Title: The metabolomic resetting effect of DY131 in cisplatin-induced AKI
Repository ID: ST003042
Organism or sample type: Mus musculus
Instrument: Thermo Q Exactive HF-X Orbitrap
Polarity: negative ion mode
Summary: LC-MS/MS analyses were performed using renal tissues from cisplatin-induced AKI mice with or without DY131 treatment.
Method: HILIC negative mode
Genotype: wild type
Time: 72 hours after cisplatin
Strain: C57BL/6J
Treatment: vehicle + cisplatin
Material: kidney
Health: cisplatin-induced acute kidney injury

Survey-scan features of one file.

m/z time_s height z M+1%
458.048 445 3.3e4 - -
498.042 445 2.8e4 - -
230.066 445 1.3e4 - -
516.053 446 6.6e4 - -
403.555 446 6.0e4 - -
166.983 446 4.4e4 - -
95.951 446 4.4e4 - -
173.081 446 2.8e4 - -
233.154 446 1.8e4 - -
240.870 446 1.8e4 - -
108.044 446 1.6e4 - -
270.939 446 1.4e4 - -
356.109 447 1.1e5 - -
283.104 447 9.7e4 - -
194.905 447 7.3e4 - -
183.102 447 1.1e4 - -
235.181 447 1.0e4 - -
353.016 447 9.5e3 - -
241.022 448 1.4e5 - -
188.019 448 1.0e5 - -
135.029 448 4.2e4 - -
174.991 448 3.8e4 - -
546.063 448 3.3e4 - -
528.053 448 2.3e4 - -
483.042 448 2.2e4 - -
267.054 448 2.0e4 - -
234.872 448 1.5e4 - -
248.973 448 1.5e4 - -
253.086 449 7.9e4 - -
319.009 449 5.9e4 - -
297.152 449 2.6e4 - -
160.910 449 1.6e4 - -
191.019 450 5.2e4 - -
367.026 450 3.7e4 - -
309.856 450 2.6e4 - -
184.001 451 7.2e4 - -
405.073 451 6.7e4 - -
251.958 452 1.6e5 - -
444.022 452 1.1e5 - -
176.916 453 2.7e5 - -
79.956 453 1.0e5 - -
336.036 453 5.9e4 - -
384.985 453 4.9e4 - -
248.983 453 3.4e4 - -
162.055 453 3.2e4 - -
158.081 453 3.2e4 - -
195.926 454 1.4e5 - -
287.017 454 1.4e5 - -
253.038 454 1.4e5 - -
496.073 454 1.2e5 - -
300.039 454 5.6e4 - -
303.035 454 4.2e4 - -
164.034 454 3.0e4 - -
266.958 455 1.2e5 - -
252.914 455 8.4e4 - -
726.023 455 8.1e4 - -
232.882 455 3.9e4 - -
343.020 455 3.4e4 - -
336.858 455 3.4e4 - -
662.102 456 5.2e4 - -
540.053 457 9.8e4 - -
296.914 457 5.7e4 - -
359.050 457 4.9e4 - -
290.955 457 4.3e4 - -
254.958 458 1.2e5 - -
261.002 458 5.8e4 - -
333.058 459 1.9e5 - -
278.967 459 9.7e4 - -
338.934 459 4.6e4 - -
186.112 459 1.5e4 - -
326.978 460 2.2e5 - -
187.024 460 8.9e4 - -
310.993 460 6.5e4 - -
211.000 460 5.0e4 - -
368.999 460 3.3e4 - -
185.081 460 2.9e4 - -
336.023 460 2.9e4 - -
311.979 460 2.8e4 - -
370.960 460 2.6e4 - -
154.061 460 1.2e5 - -
214.011 460 5.3e4 - -
257.007 460 3.1e4 - -
125.023 460 2.8e4 - -
250.145 460 2.0e4 - -
308.854 460 1.8e4 - -
420.996 461 2.3e5 - -
157.122 461 6.0e4 - -
367.027 461 3.2e4 - -
413.023 461 2.0e4 - -
250.012 461 1.2e4 - -
116.070 462 1.1e5 - -
613.138 462 9.0e4 - -
383.012 462 5.9e4 - -
312.855 462 4.8e4 - -
256.046 462 4.6e4 - -
189.040 462 3.3e4 - -
282.251 462 2.2e4 - -
446.070 463 2.6e5 - -
487.099 463 1.7e5 - -
361.066 463 1.6e5 - -
464.079 463 1.1e5 - -
195.050 463 3.6e4 - -
196.001 463 3.2e4 - -
383.119 463 3.1e4 - -
642.154 463 2.6e4 - -
168.006 463 2.0e4 - -
425.129 463 1.8e4 - -
241.217 463 1.1e4 - -
520.119 464 1.1e5 - -
484.027 464 6.5e4 - -
243.038 464 4.6e4 - -
603.074 464 3.1e4 - -
306.856 464 3.0e4 - -
621.084 465 7.4e4 - -
398.015 466 1.2e5 - -
158.909 466 2.5e4 - -
234.871 466 1.7e4 - -
470.046 466 1.6e4 - -
163.024 466 1.3e4 - -
209.012 467 1.6e5 - -
120.037 467 1.2e5 - -
244.022 467 1.2e5 - -
356.098 467 8.6e4 - -
303.083 467 7.7e4 - -
270.002 467 5.2e4 - -
386.013 467 4.5e4 - -
369.022 467 4.4e4 - -
659.059 467 4.4e4 - -
310.854 467 4.0e4 - -
280.236 467 3.1e4 - -
415.989 467 2.6e4 - -
280.013 467 2.4e4 - -
140.034 467 2.0e4 - -
149.944 467 1.3e4 - -
291.963 468 2.8e5 - -
455.047 468 4.6e4 - -
184.985 468 4.4e4 - -
82.953 468 4.2e4 - -
695.085 468 2.3e4 - -
92.024 468 2.1e4 - -
181.985 468 1.8e4 - -
476.093 468 1.6e4 - -
162.892 468 1.5e4 - -
135.029 469 3.0e4 - -
268.013 470 2.9e5 - -
210.991 470 2.3e5 - -
288.949 470 1.0e5 - -
338.039 470 8.6e4 - -
191.019 470 5.9e4 - -
309.856 470 4.1e4 - -
330.996 470 3.0e4 - -
497.023 470 2.9e4 - -
240.870 470 2.7e4 - -
308.978 470 2.5e4 - -
320.029 470 2.4e4 - -
311.856 470 2.3e4 - -
269.212 470 1.7e4 - -
289.067 471 2.6e5 - -
228.051 471 1.9e5 - -
275.125 471 1.8e5 - -
271.057 471 1.2e5 - -
311.001 471 1.1e5 - -
231.027 471 3.9e4 - -
260.041 471 3.8e4 - -
156.000 471 3.4e4 - -
287.953 471 2.3e4 - -
199.001 472 1.7e5 - -
344.028 472 1.1e5 - -
384.034 472 1.0e5 - -
274.033 472 5.0e4 - -
177.039 472 2.4e4 - -
266.958 473 1.6e5 - -
168.990 473 1.4e5 - -
218.030 474 9.6e4 - -
236.947 474 9.3e4 - -
296.968 474 4.5e4 - -
184.001 474 3.4e4 - -
98.955 475 2.6e5 - -
271.999 475 1.7e5 - -
661.073 475 8.6e4 - -
406.050 475 5.4e4 - -
158.924 475 3.9e4 - -
164.034 475 2.5e4 - -
436.828 475 2.4e4 - -
86.024 475 1.9e4 - -
174.946 476 2.6e5 - -
196.894 476 2.3e5 - -
292.923 476 1.1e5 - -
254.913 476 1.1e5 - -
85.003 476 8.0e4 - -
186.964 476 7.0e4 - -
446.070 476 6.9e4 - -
314.905 476 6.4e4 - -
512.823 476 4.7e4 - -
278.949 476 3.3e4 - -
415.989 476 2.2e4 - -
199.169 476 1.7e4 - -
414.846 477 1.2e5 - -
190.035 477 1.0e5 - -
189.003 477 9.7e4 - -
